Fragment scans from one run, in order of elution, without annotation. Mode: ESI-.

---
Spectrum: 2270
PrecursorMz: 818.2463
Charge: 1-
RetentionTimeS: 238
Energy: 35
ions:
  135.0309: 24
  150.0418: 28
  267.0734: 100
  282.0843: 61
  550.1639: 2

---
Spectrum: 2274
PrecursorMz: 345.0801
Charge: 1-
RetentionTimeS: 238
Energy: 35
ions:
  61.9881: 100

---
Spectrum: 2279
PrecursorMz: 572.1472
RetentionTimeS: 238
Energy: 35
ions:
  78.9586: 9
  95.8971: 3
  128.0349: 4
  133.0151: 5
  135.0310: 50
  149.9803: 4
  149.9875: 4
  150.0020: 4
  150.0418: 55
  172.0227: 4
  267.0733: 100
  268.0772: 5
  272.9544: 3
  282.0842: 36
  304.0668: 4
  312.2481: 3
  402.9961: 4
  439.0854: 3
  476.6588: 3
  497.3669: 4
  536.5599: 3
  572.1467: 53

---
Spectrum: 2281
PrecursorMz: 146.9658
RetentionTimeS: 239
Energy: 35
ions:
  61.9881: 100

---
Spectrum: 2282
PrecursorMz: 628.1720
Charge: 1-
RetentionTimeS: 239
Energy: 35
ions:
  61.9881: 100
  100.0414: 2
  133.9176: 3
  233.8840: 2
  235.8762: 3
  345.0799: 21
  463.0573: 2
  466.4893: 3
  511.6588: 2

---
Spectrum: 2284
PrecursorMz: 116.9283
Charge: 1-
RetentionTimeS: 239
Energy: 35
ions:
  73.0293: 18
  73.9219: 4
  99.9255: 100
  116.9283: 83

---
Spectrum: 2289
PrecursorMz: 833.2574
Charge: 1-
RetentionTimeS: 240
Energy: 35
ions:
  135.0947: 32
  150.0419: 40
  195.1583: 30
  258.8302: 27
  267.0738: 45
  281.1851: 34
  282.0840: 100
  396.0761: 35
  454.2542: 37
  789.8878: 35

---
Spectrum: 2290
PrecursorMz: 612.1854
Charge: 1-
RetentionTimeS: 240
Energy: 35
ions:
  61.9880: 14
  81.0406: 6
  123.0298: 8
  126.0327: 7
  150.0417: 77
  151.0449: 17
  179.7980: 8
  197.8590: 7
  229.1135: 7
  282.0843: 100
  283.0877: 55
  292.0198: 7
  493.9496: 8

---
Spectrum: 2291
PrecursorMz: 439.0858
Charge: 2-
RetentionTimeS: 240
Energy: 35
ions:
  78.9588: 100
  88.0399: 6
  89.0240: 5
  96.9694: 20
  102.0557: 7
  111.0197: 20
  128.0350: 49
  129.0383: 4
  146.0456: 7
  158.9251: 42
  160.0612: 14
  176.9355: 7
  272.9567: 15
  289.1039: 14
  305.0175: 8
  323.0283: 21
  345.1305: 11
  384.9848: 10
  402.9947: 43
  403.9985: 6
  439.0850: 14
  474.1742: 9

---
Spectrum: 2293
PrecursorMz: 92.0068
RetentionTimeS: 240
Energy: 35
ions:
  56.1228: 65
  58.7186: 73
  59.4732: 69
  65.0140: 100
  71.1944: 73
  75.4854: 64
  82.6109: 73
  83.2811: 70

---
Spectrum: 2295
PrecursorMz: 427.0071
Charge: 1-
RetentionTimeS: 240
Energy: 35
ions:
  59.8943: 32
  107.9175: 31
  122.9790: 30
  136.0366: 30
  150.0416: 100
  204.9688: 37
  221.9730: 45
  262.9735: 35
  338.0203: 44
  354.0161: 40
  375.6911: 31
  382.0101: 55

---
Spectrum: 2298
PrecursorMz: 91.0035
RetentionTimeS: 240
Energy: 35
ions:
  51.1666: 88
  51.3906: 100
  55.7627: 93
  57.0247: 94
  60.7359: 91
  63.4082: 95
  65.9713: 84
  67.8372: 80
  68.5397: 89
  75.4935: 82
  83.8754: 89

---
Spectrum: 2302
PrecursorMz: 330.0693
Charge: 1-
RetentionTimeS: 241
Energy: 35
ions:
  61.9881: 100
  70.0319: 10
  111.0591: 8
  149.1525: 9
  150.0413: 12
  214.9951: 8
  280.2859: 8

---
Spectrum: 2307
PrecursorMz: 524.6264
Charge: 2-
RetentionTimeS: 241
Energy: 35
ions:
  78.9588: 48
  96.9694: 8
  111.0198: 11
  128.0348: 18
  128.0710: 13
  145.0979: 7
  158.9252: 37
  171.0771: 9
  173.5444: 17
  176.9356: 10
  189.0880: 56
  272.9566: 28
  300.1197: 19
  305.0186: 9
  384.9843: 21
  402.1423: 7
  402.9948: 55
  419.4344: 7
  461.1884: 8
  515.6196: 14
  524.6266: 100
  646.2593: 13

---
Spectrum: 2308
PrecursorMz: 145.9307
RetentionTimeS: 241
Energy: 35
ions:
  50.6019: 36
  51.8924: 28
  61.9879: 100
  81.2070: 29
  83.4640: 32
  106.2898: 31

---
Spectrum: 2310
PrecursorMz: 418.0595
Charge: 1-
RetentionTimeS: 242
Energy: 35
ions:
  143.0456: 41
  150.0417: 100
  223.8528: 28
  278.9042: 31
  282.0842: 63
  306.0750: 48

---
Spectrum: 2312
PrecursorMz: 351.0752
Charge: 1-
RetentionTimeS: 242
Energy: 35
ions:
  61.9880: 100
  76.0819: 54
  146.9654: 71
  150.0418: 63
  151.0454: 59
  161.8666: 44
  225.2295: 62
  242.1277: 46
  283.0865: 77

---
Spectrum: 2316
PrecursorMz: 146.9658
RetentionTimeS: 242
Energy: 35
ions:
  61.9881: 100

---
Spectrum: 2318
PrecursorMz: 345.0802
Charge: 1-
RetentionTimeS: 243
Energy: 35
ions:
  61.9881: 100
  69.8975: 19
  76.9349: 20
  87.0681: 20
  107.8692: 20

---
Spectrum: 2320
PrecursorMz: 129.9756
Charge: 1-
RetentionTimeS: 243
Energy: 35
ions:
  61.9881: 100

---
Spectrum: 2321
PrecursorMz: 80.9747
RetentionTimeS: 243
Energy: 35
ions:
  51.0462: 88
  54.0706: 100
  61.5139: 85

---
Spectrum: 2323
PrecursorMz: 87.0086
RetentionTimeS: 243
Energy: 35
ions:
  56.7103: 100
  71.4434: 80
  75.4210: 83

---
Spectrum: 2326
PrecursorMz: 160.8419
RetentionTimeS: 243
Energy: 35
ions:
  83.8910: 19
  104.9859: 29
  138.1026: 19
  145.0535: 19
  160.8419: 100

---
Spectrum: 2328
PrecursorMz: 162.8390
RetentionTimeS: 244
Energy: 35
ions:
  61.9879: 23
  92.9053: 20
  134.8249: 20
  162.8388: 100

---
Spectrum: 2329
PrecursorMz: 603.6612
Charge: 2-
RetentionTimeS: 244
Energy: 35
ions:
  53.9462: 8
  72.0403: 8
  78.9586: 34
  87.9412: 8
  87.9449: 11
  158.9251: 23
  160.9270: 8
  263.1075: 9
  363.7522: 9
  370.7874: 10
  402.9955: 26
  440.9304: 9
  516.8073: 11
  524.9189: 9
  603.6608: 100
  617.2334: 10
  727.6143: 9
  789.9205: 9
  799.8290: 8
  801.0234: 9
  1064.6559: 10
  1089.8939: 10

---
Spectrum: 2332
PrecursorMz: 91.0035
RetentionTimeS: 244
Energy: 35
ions:
  51.6630: 100
  67.0486: 87
  81.6458: 96

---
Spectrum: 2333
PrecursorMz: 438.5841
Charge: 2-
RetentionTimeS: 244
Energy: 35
ions:
  78.9588: 100
  96.9693: 18
  102.0557: 5
  111.0197: 21
  124.0399: 6
  128.0350: 50
  129.1029: 4
  142.0504: 6
  146.0456: 7
  158.9251: 46
  160.0612: 17
  176.9356: 8
  272.9568: 18
  289.1040: 12
  305.0178: 7
  323.0284: 24
  345.1302: 13
  384.9851: 17
  402.9947: 54
  403.9994: 6
  438.5839: 38
  474.1718: 15

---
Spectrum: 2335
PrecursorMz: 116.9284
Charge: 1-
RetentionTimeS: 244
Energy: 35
ions:
  73.0290: 14
  99.9255: 100
  100.9468: 4
  116.9282: 76

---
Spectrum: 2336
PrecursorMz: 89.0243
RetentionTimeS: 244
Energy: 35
ions:
  50.9104: 12
  63.9039: 13
  64.0010: 15
  89.0241: 100

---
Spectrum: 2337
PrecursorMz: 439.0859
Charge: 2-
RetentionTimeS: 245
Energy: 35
ions:
  78.9588: 100
  96.9693: 20
  102.0555: 8
  111.0197: 22
  128.0349: 57
  142.0506: 7
  146.0454: 6
  158.9251: 49
  160.0613: 14
  173.5605: 8
  176.9353: 7
  245.1142: 8
  272.9572: 17
  289.1041: 15
  305.0179: 7
  323.0281: 25
  345.1306: 12
  384.9840: 13
  402.9950: 46
  403.9976: 8
  439.0856: 16
  474.1739: 14

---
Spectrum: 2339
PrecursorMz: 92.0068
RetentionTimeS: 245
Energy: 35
ions:
  64.1308: 78
  83.1777: 98
  89.9558: 100

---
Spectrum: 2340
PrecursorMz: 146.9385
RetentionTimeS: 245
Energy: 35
ions:
  61.9881: 100

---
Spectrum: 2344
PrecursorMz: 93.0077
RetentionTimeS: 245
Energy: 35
ions:
  51.0294: 94
  55.2435: 83
  64.8103: 90
  69.7863: 88
  76.3495: 100

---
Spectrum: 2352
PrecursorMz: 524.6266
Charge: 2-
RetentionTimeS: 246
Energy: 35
ions:
  56.6918: 8
  78.9588: 45
  90.6362: 8
  111.0195: 17
  128.0348: 23
  128.0713: 8
  135.4710: 8
  150.0466: 8
  158.9249: 33
  189.0886: 40
  191.2351: 9
  272.9573: 16
  300.1194: 20
  305.0163: 11
  323.0292: 14
  384.9846: 17
  402.9942: 55
  515.6197: 18
  524.6266: 100
  545.0641: 9
  646.2595: 18
  718.3842: 8

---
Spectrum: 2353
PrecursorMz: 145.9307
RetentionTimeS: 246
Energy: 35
ions:
  57.8472: 23
  58.4932: 30
  60.8464: 25
  61.9880: 100
  62.4926: 25
  63.8300: 24
  67.6585: 28
  72.8374: 24
  75.6709: 24
  91.5320: 24
  100.9332: 41

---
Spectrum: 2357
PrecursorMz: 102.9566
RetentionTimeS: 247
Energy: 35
ions:
  56.8600: 96
  59.1215: 100
  94.3253: 99

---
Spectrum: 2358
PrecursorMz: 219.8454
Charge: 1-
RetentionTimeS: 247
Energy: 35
ions:
  54.1962: 54
  58.8400: 53
  65.2796: 55
  67.1013: 52
  72.0366: 45
  86.7723: 50
  123.2306: 54
  129.8667: 76
  134.1966: 51
  173.5554: 100
  215.5236: 57
  217.4509: 57
  219.8455: 69

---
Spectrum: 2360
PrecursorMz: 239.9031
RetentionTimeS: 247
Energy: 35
ions:
  56.0514: 94
  78.8777: 85
  194.0490: 100
  209.0023: 81

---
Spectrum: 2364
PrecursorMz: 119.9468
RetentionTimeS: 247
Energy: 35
ions:
  57.5907: 10
  61.9881: 100
  73.9346: 9
  99.3707: 9

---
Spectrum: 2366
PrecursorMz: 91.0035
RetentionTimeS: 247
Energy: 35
ions:
  57.9283: 90
  60.0185: 96
  60.7149: 82
  62.3924: 79
  63.4328: 100
  84.5922: 77

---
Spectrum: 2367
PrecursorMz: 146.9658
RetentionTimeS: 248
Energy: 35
ions:
  61.9881: 100

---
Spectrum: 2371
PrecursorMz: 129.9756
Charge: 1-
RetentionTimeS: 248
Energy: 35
ions:
  61.9881: 100

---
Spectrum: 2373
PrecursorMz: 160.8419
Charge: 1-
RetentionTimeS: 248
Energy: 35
ions:
  52.6304: 21
  53.1610: 21
  53.6696: 25
  63.2002: 31
  67.1763: 19
  75.7780: 20
  86.7319: 21
  160.8418: 100

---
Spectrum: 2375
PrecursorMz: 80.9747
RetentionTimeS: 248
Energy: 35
ions:
  60.1549: 86
  61.4709: 100
  63.4239: 100
  73.7935: 91

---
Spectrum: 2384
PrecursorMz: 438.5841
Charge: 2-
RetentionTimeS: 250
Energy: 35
ions:
  78.9588: 100
  96.9693: 20
  102.0555: 10
  111.0197: 21
  128.0350: 50
  142.0503: 6
  158.9251: 45
  160.0612: 17
  176.9357: 9
  245.1142: 5
  272.9567: 18
  289.1044: 14
  305.0179: 5
  316.5488: 6
  323.0284: 24
  345.1302: 9
  384.9850: 10
  402.9948: 51
  403.9975: 6
  438.5833: 44
  474.1734: 14
  798.2126: 7

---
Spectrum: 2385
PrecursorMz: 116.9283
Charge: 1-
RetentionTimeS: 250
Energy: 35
ions:
  52.0419: 3
  59.0136: 4
  71.0603: 3
  73.0291: 13
  99.9255: 100
  116.9282: 62

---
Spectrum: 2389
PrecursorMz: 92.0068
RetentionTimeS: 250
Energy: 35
ions:
  55.1582: 100
  56.3337: 83
  59.5096: 81

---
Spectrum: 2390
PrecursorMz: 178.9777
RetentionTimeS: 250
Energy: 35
ions:
  73.0047: 12
  83.8748: 13
  85.9272: 12
  85.9308: 12
  90.9979: 100
  97.9967: 13
  134.9876: 91

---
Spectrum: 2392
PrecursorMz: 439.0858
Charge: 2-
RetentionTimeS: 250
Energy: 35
ions:
  78.9588: 100
  88.0400: 6
  96.9691: 18
  102.0555: 6
  111.0196: 23
  128.0350: 43
  129.0383: 6
  146.0454: 8
  158.9248: 37
  160.0613: 14
  173.5438: 8
  176.9355: 8
  235.9257: 7
  272.9575: 13
  289.1044: 13
  305.0179: 11
  323.0278: 22
  345.1297: 11
  384.9843: 10
  402.9948: 50
  439.0863: 19
  474.1723: 9

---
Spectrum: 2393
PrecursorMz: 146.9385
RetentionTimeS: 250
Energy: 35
ions:
  61.9881: 100

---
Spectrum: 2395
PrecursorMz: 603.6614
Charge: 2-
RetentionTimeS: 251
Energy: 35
ions:
  53.9858: 9
  76.4929: 9
  78.9586: 26
  88.3808: 8
  120.0561: 8
  121.7074: 8
  135.4906: 8
  146.2320: 10
  158.9248: 24
  197.0177: 9
  203.3154: 8
  252.2573: 9
  332.1109: 10
  402.9955: 40
  458.1909: 9
  459.1139: 9
  517.8195: 9
  545.5006: 9
  594.6544: 13
  603.6610: 100
  842.1059: 10
  1039.5042: 10

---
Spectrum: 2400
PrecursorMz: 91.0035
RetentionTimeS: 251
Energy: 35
ions:
  55.9667: 85
  57.2998: 100
  59.5867: 97
  63.1448: 87
  66.3332: 97

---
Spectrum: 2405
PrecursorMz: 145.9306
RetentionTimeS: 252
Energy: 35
ions:
  54.1106: 22
  55.8021: 23
  57.4021: 20
  58.9567: 21
  59.3529: 19
  61.9879: 100
  72.2061: 27
  112.6467: 21
  130.9272: 24

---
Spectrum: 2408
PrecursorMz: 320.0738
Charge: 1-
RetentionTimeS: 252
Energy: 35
ions:
  61.9881: 100
  127.9983: 11
  138.0179: 10
  173.1107: 11
  174.9554: 14
  238.2048: 11

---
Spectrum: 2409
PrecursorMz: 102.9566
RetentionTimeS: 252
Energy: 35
ions:
  51.8827: 81
  55.2460: 96
  58.2853: 91
  61.3393: 92
  63.1405: 91
  67.2652: 100
  70.0026: 90
  92.8799: 94

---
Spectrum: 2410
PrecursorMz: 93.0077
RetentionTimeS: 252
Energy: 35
ions:
  51.3366: 100
  58.4385: 84
  58.8407: 84
  63.7479: 87
  67.0059: 81
  76.3156: 94
  84.1991: 79
  85.5473: 81
  91.0390: 93

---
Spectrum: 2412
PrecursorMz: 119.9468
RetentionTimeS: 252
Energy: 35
ions:
  61.9881: 100
  67.1221: 13
  93.4193: 11
  93.4976: 11
  94.9677: 11
  99.8853: 11
  100.4407: 10

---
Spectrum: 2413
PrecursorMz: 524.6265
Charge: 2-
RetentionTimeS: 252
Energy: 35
ions:
  52.8237: 18
  61.4194: 17
  67.1245: 17
  69.8465: 17
  75.7740: 19
  78.9588: 86
  96.9692: 19
  99.3211: 19
  128.0350: 24
  158.9249: 42
  173.5434: 56
  189.0879: 57
  190.0917: 17
  252.1393: 17
  272.9574: 35
  295.7579: 17
  300.1205: 23
  384.9851: 17
  402.9942: 71
  517.8698: 17
  524.6277: 100
  646.2593: 27

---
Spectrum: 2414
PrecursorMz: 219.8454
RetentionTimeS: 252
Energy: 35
ions:
  99.9450: 68
  112.9536: 63
  141.1873: 65
  143.1903: 77
  166.1003: 60
  219.8458: 100

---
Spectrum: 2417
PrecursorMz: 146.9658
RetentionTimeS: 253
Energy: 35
ions:
  61.9881: 100

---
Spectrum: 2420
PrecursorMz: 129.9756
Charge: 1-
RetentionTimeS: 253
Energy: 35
ions:
  61.9881: 100

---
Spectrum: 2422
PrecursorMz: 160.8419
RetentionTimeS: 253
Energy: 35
ions:
  53.0343: 22
  57.9832: 18
  158.8469: 19
  160.8417: 100

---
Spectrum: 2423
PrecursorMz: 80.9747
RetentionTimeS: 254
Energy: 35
ions:
  52.8462: 100
  56.3665: 90
  61.3276: 87
  78.3906: 83

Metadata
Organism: Vibrio cholerae
Acquired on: Thermo Fusion Orbitrap
Material: bacterial cells
Method: rp neg
Strain: N16961 background
Study: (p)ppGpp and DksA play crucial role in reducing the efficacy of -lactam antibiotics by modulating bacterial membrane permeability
